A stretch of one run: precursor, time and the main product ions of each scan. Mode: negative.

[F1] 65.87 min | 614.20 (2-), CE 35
- [258.96:57]
- [267.93:8]
- [317.38:4]
- [337.05:12]
- [530.04:11]
- [558.02:6]
- [568.24:69]
- [569.55:26]
- [570.38:26]
- [572.05:6]
- [577.97:27]
- [586.03:7]
- [587.57:31]
- [596.21:100]
- [596.85:7]
- [599.61:9]
- [605.03:13]

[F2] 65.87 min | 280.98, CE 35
- [83.06:5]
- [97.01:8]
- [113.16:3]
- [176.86:8]
- [235.09:18]
- [237.21:29]
- [239.13:2]
- [244.74:4]
- [253.37:15]
- [261.06:4]
- [263.01:100]
- [265.07:85]

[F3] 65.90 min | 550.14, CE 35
- [201.90:8]
- [219.84:54]
- [221.89:2]
- [454.32:100]
- [474.05:3]
- [504.19:2]
- [512.03:2]
- [514.33:26]
- [531.77:10]
- [532.42:3]
- [533.27:2]
- [534.23:2]

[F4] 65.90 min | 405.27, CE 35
- [307.23:2]
- [341.45:33]
- [359.23:100]
- [359.87:2]
- [369.40:5]
- [387.37:6]

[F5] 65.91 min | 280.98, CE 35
- [83.19:2]
- [118.95:11]
- [132.90:3]
- [179.14:3]
- [211.47:4]
- [213.27:19]
- [222.80:4]
- [224.03:6]
- [234.98:39]
- [237.14:40]
- [241.04:6]
- [252.63:4]
- [253.59:12]
- [263.12:100]
- [263.83:8]
- [265.04:55]

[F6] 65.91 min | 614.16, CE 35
- [231.98:40]
- [313.17:25]
- [445.31:20]
- [455.36:36]
- [457.54:58]
- [463.19:42]
- [465.78:28]
- [484.87:75]
- [486.55:21]
- [499.81:27]
- [567.45:38]
- [568.18:56]
- [578.20:21]
- [584.53:24]
- [593.38:100]
- [595.56:41]
- [612.09:54]
- [614.44:33]

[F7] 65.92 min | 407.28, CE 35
- [195.01:2]
- [274.92:3]
- [293.10:19]
- [310.99:100]
- [311.99:27]
- [325.49:5]
- [329.38:13]
- [339.16:10]
- [343.23:39]
- [361.18:52]
- [363.09:6]
- [371.16:16]
- [372.19:6]
- [379.16:3]
- [389.21:90]
- [390.22:5]

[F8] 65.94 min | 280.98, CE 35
- [96.88:6]
- [112.83:4]
- [167.02:12]
- [185.25:4]
- [207.43:5]
- [223.01:4]
- [235.02:37]
- [236.94:43]
- [239.21:5]
- [240.69:4]
- [243.20:3]
- [245.90:6]
- [252.07:8]
- [261.22:8]
- [263.02:100]
- [265.16:85]
- [266.21:4]

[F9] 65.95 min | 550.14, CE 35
- [201.84:22]
- [219.90:84]
- [256.89:2]
- [362.90:4]
- [434.18:3]
- [443.82:3]
- [448.90:3]
- [454.34:100]
- [474.48:2]
- [489.21:2]
- [503.60:4]
- [509.90:6]
- [514.24:43]
- [531.73:6]
- [532.43:9]
- [540.55:8]

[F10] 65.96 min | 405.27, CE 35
- [275.51:2]
- [341.35:21]
- [359.30:100]
- [369.39:3]
- [370.21:4]
- [387.03:13]

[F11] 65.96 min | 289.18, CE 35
- [271.22:100]
- [273.24:3]

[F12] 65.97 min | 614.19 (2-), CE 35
- [271.23:64]
- [283.72:23]
- [390.33:30]
- [391.50:59]
- [414.12:61]
- [516.19:24]
- [517.36:20]
- [542.22:28]
- [545.48:27]
- [546.11:28]
- [560.72:22]
- [567.10:99]
- [568.16:48]
- [577.88:49]
- [583.38:49]
- [593.42:44]
- [595.62:96]
- [597.38:100]

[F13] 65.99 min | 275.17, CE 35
- [257.13:100]
- [259.21:3]

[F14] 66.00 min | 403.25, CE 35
- [341.43:22]
- [359.33:100]
- [369.25:4]
- [370.10:4]
- [387.09:6]

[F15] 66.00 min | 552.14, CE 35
- [203.94:14]
- [219.22:3]
- [219.96:5]
- [221.83:59]
- [223.09:5]
- [452.34:3]
- [453.45:3]
- [454.36:4]
- [456.26:100]
- [462.46:3]
- [506.31:4]
- [514.42:5]
- [516.19:21]
- [519.07:4]
- [533.83:8]
- [537.61:8]
- [542.41:4]
- [552.04:6]

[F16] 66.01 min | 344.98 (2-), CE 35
- [281.08:100]
- [283.22:2]
- [300.99:4]
- [309.26:9]
- [327.32:13]

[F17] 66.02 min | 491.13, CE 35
- [445.39:13]
- [452.26:3]
- [454.20:100]
- [455.24:39]
- [456.33:2]
- [472.85:3]

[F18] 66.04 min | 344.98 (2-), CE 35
- [270.87:2]
- [280.99:100]
- [283.28:2]
- [299.15:4]
- [300.83:2]
- [309.28:3]
- [327.14:16]

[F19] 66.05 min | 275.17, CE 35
- [257.18:100]
- [259.23:3]

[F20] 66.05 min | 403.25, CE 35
- [247.11:11]
- [261.14:5]
- [289.09:6]
- [292.97:7]
- [303.53:8]
- [307.03:11]
- [321.30:4]
- [331.82:4]
- [335.04:10]
- [339.24:44]
- [356.65:20]
- [357.30:100]
- [358.83:9]
- [365.15:5]
- [367.20:10]
- [385.15:41]
- [387.01:11]
- [403.54:5]

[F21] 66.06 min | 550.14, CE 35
- [203.84:11]
- [219.82:16]
- [221.30:7]
- [221.93:56]
- [405.92:4]
- [456.21:100]
- [459.96:2]
- [466.05:4]
- [484.04:5]
- [506.17:7]
- [508.60:3]
- [513.47:4]
- [514.21:13]
- [516.20:15]
- [534.12:6]

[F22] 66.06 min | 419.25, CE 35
- [218.16:2]
- [231.25:2]
- [241.31:2]
- [303.28:5]
- [317.40:2]
- [347.21:3]
- [350.94:4]
- [355.21:49]
- [357.10:2]
- [373.24:100]
- [381.24:4]
- [382.46:3]
- [383.96:8]
- [391.60:5]
- [401.06:9]
- [402.47:2]
- [413.41:3]

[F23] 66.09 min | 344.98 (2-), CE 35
- [281.00:100]
- [300.96:3]
- [326.71:2]
- [327.34:15]

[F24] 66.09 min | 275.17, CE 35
- [257.23:100]
- [259.25:3]

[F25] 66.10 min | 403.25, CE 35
- [162.96:6]
- [239.36:6]
- [246.99:10]
- [272.89:4]
- [274.90:3]
- [289.02:12]
- [307.25:7]
- [339.38:100]
- [341.73:5]
- [353.29:8]
- [357.25:81]
- [359.28:6]
- [361.05:6]
- [366.32:14]
- [367.14:24]
- [385.28:41]
- [393.99:6]
- [397.23:7]

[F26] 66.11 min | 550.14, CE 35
- [179.78:4]
- [201.89:2]
- [204.04:7]
- [219.90:4]
- [221.88:36]
- [253.13:3]
- [288.73:2]
- [389.38:3]
- [454.38:4]
- [456.19:100]
- [483.18:4]
- [506.22:2]
- [507.78:4]
- [514.24:4]
- [516.28:10]
- [523.99:2]
- [534.37:7]
- [543.16:5]

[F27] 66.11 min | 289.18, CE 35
- [271.21:100]
- [273.12:3]

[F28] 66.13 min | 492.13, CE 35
- [445.46:14]
- [446.53:4]
- [454.23:54]
- [455.36:54]
- [456.27:100]

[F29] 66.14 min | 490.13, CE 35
- [452.22:3]
- [454.24:100]

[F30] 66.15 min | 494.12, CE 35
- [389.22:2]
- [447.51:9]
- [448.42:3]
- [455.24:22]
- [456.32:100]
- [457.26:50]
- [458.33:67]
- [476.10:7]

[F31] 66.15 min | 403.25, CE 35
- [233.15:5]
- [275.24:6]
- [289.15:7]
- [301.55:8]
- [305.38:8]
- [317.25:7]
- [339.35:72]
- [343.67:3]
- [347.61:4]
- [357.21:100]
- [359.24:16]
- [365.29:13]
- [366.11:14]
- [367.23:7]
- [385.23:13]
- [387.51:6]
- [395.32:9]
- [397.20:6]

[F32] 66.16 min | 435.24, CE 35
- [143.85:13]
- [204.36:10]
- [253.34:10]
- [290.24:17]
- [293.09:12]
- [301.34:12]
- [335.28:33]
- [339.20:66]
- [347.40:12]
- [353.41:39]
- [363.32:17]
- [371.31:28]
- [389.34:62]
- [391.17:17]
- [399.39:30]
- [400.26:11]
- [407.07:19]
- [416.96:100]

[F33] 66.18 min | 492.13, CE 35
- [406.93:2]
- [445.40:19]
- [446.56:2]
- [454.26:42]
- [455.24:37]
- [456.35:100]
- [473.61:2]

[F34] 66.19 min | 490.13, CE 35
- [443.68:2]
- [454.25:100]

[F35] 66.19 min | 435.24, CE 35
- [277.37:35]
- [299.14:13]
- [317.71:24]
- [321.46:31]
- [323.37:33]
- [335.56:25]
- [339.22:38]
- [340.22:14]
- [353.18:32]
- [367.29:13]
- [371.19:70]
- [372.04:29]
- [389.16:96]
- [391.07:39]
- [397.28:30]
- [399.61:83]
- [403.31:41]
- [417.14:100]

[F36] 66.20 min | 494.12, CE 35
- [447.73:10]
- [449.40:2]
- [455.26:24]
- [456.27:100]
- [457.24:75]
- [458.32:73]
- [475.81:7]

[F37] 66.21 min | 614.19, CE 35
- [220.65:18]
- [398.42:17]
- [436.39:66]
- [443.11:14]
- [490.18:10]
- [498.20:12]
- [499.28:28]
- [541.76:22]
- [544.09:54]
- [557.40:31]
- [568.12:45]
- [568.85:25]
- [570.23:16]
- [578.63:33]
- [587.44:38]
- [595.77:100]
- [596.49:47]
- [597.26:27]

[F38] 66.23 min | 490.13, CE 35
- [454.29:100]

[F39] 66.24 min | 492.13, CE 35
- [445.42:11]
- [446.51:6]
- [454.27:49]
- [455.45:42]
- [456.29:100]

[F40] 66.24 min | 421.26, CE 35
- [247.02:7]
- [271.11:6]
- [320.38:5]
- [325.24:27]
- [333.49:4]
- [339.31:19]
- [357.31:100]
- [363.64:8]
- [374.42:15]
- [375.28:41]
- [375.92:5]
- [377.16:11]
- [384.23:16]
- [384.98:8]
- [386.20:9]
- [391.28:5]
- [398.30:11]
- [403.21:18]

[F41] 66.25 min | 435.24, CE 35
- [289.04:13]
- [321.61:34]
- [335.20:30]
- [353.21:14]
- [358.24:14]
- [371.36:12]
- [373.42:9]
- [389.15:100]
- [391.21:14]
- [392.12:9]
- [393.24:10]
- [398.14:11]
- [399.10:16]
- [400.00:47]
- [403.17:30]
- [414.50:9]
- [416.48:20]
- [417.25:58]

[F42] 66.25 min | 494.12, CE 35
- [420.30:2]
- [447.71:3]
- [455.43:45]
- [456.27:100]
- [457.21:41]
- [458.22:87]
- [475.56:5]
- [476.39:4]

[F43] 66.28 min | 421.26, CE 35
- [164.80:6]
- [255.22:5]
- [261.05:12]
- [271.20:6]
- [292.75:6]
- [321.21:8]
- [325.46:44]
- [339.40:60]
- [341.26:15]
- [353.02:10]
- [357.35:94]
- [359.44:14]
- [375.21:100]
- [377.59:20]
- [385.23:19]
- [386.67:19]
- [398.93:8]
- [403.19:18]

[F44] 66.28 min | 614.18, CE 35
- [206.63:17]
- [402.05:16]
- [407.48:41]
- [417.14:28]
- [511.93:12]
- [524.30:40]
- [532.12:41]
- [533.00:13]
- [546.65:9]
- [567.85:100]
- [570.27:17]
- [575.08:18]
- [578.40:7]
- [591.32:7]
- [595.62:20]
- [597.33:50]

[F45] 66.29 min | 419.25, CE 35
- [243.37:2]
- [303.23:2]
- [305.38:9]
- [337.39:9]
- [355.23:36]
- [373.22:100]
- [375.46:6]
- [381.06:2]
- [383.97:6]
- [401.58:7]

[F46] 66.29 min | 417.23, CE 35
- [217.23:54]
- [283.22:23]
- [335.35:11]
- [345.24:43]
- [348.90:11]
- [353.26:100]
- [356.36:5]
- [371.11:67]
- [371.92:4]
- [373.14:11]
- [379.36:8]
- [381.24:11]
- [389.32:5]
- [397.29:11]
- [399.10:25]
- [399.74:20]
- [408.75:7]
- [411.36:10]

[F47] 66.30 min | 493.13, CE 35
- [446.47:6]
- [447.29:5]
- [449.37:4]
- [454.27:38]
- [455.26:16]
- [456.24:100]
- [457.32:57]
- [474.81:3]

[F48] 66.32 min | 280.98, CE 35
- [96.71:11]
- [99.05:5]
- [130.96:6]
- [157.21:7]
- [182.26:5]
- [182.95:3]
- [196.86:5]
- [207.37:5]
- [221.09:9]
- [234.91:54]
- [237.06:75]
- [239.01:21]
- [263.20:100]
- [265.15:96]
- [266.24:13]
- [280.99:20]

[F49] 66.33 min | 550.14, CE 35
- [201.90:23]
- [203.12:3]
- [219.83:73]
- [355.81:2]
- [388.23:2]
- [440.14:4]
- [454.28:100]
- [492.47:3]
- [503.23:2]
- [504.19:10]
- [505.50:3]
- [506.70:2]
- [507.96:3]
- [514.24:49]
- [522.31:4]
- [531.72:4]
- [532.63:9]
- [549.83:5]

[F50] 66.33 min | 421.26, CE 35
- [206.99:8]
- [279.17:7]
- [283.51:6]
- [285.66:5]
- [325.42:65]
- [327.97:5]
- [339.44:22]
- [341.36:9]
- [343.51:7]
- [357.43:100]
- [361.16:10]
- [373.27:5]
- [374.74:24]
- [375.41:61]
- [377.13:4]
- [385.14:7]
- [386.21:29]
- [403.26:30]

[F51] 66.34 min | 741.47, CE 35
- [277.16:5]
- [395.10:5]
- [413.29:4]
- [505.33:100]
- [505.94:3]
- [524.99:4]
- [645.02:2]
- [651.79:7]
- [657.31:3]
- [694.98:6]
- [697.49:14]
- [699.81:3]
- [705.50:2]
- [723.12:4]

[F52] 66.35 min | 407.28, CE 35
- [250.26:2]
- [292.99:9]
- [294.07:5]
- [309.16:2]
- [311.00:92]
- [312.07:21]
- [328.77:2]
- [329.57:3]
- [335.73:5]
- [343.42:23]
- [361.11:53]
- [369.99:3]
- [370.90:3]
- [371.59:4]
- [375.04:6]
- [389.26:100]
- [390.14:10]
- [397.65:3]

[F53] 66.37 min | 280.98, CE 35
- [96.85:3]
- [130.96:11]
- [165.15:16]
- [184.96:9]
- [194.99:4]
- [213.06:4]
- [234.96:56]
- [237.09:48]
- [252.93:6]
- [253.97:3]
- [260.28:4]
- [263.12:100]
- [265.13:44]
- [281.15:11]

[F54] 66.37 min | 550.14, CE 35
- [201.93:14]
- [219.86:62]
- [412.44:2]
- [449.25:2]
- [454.31:100]
- [475.86:2]
- [512.36:4]
- [514.25:23]
- [533.19:5]

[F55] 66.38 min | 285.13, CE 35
- [92.97:8]
- [128.99:4]
- [141.11:2]
- [170.75:6]
- [187.41:4]
- [191.16:3]
- [197.16:2]
- [223.31:3]
- [240.11:3]
- [241.30:43]
- [244.27:2]
- [257.15:5]
- [265.30:5]
- [267.13:100]
- [268.12:11]
- [269.22:25]
- [270.23:7]

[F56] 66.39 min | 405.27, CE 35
- [297.25:2]
- [341.38:34]
- [358.80:14]
- [359.44:100]
- [369.43:4]
- [370.25:5]
- [387.44:6]

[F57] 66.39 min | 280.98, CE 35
- [96.83:13]
- [152.17:16]
- [180.13:7]
- [182.14:4]
- [214.16:10]
- [219.69:10]
- [226.18:20]
- [235.80:10]
- [237.17:33]
- [238.07:9]
- [243.91:8]
- [245.88:10]
- [253.16:9]
- [263.23:70]
- [263.93:100]
- [265.21:94]
- [266.16:31]
- [274.20:8]

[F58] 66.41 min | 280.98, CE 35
- [96.87:3]
- [118.98:9]
- [130.97:14]
- [169.17:4]
- [184.95:3]
- [192.60:3]
- [193.24:3]
- [219.25:3]
- [232.80:3]
- [234.95:18]
- [237.01:23]
- [239.48:3]
- [245.16:7]
- [257.07:3]
- [262.11:4]
- [263.22:100]
- [265.02:74]
- [281.09:26]

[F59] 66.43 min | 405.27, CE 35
- [225.53:2]
- [309.11:2]
- [341.36:28]
- [359.21:100]
- [369.78:6]
- [387.29:10]
- [396.09:4]

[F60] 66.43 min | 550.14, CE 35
- [201.90:21]
- [219.91:77]
- [372.07:2]
- [439.58:3]
- [454.19:100]
- [454.79:4]
- [474.42:4]
- [503.60:3]
- [505.17:4]
- [512.11:3]
- [513.98:27]
- [522.48:5]
- [531.58:3]
- [533.24:4]
- [541.56:3]

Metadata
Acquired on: LTQ-FT (Thermo Fisher Scientific)
Run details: blank injection
Project: LC-MS analysis of parsley
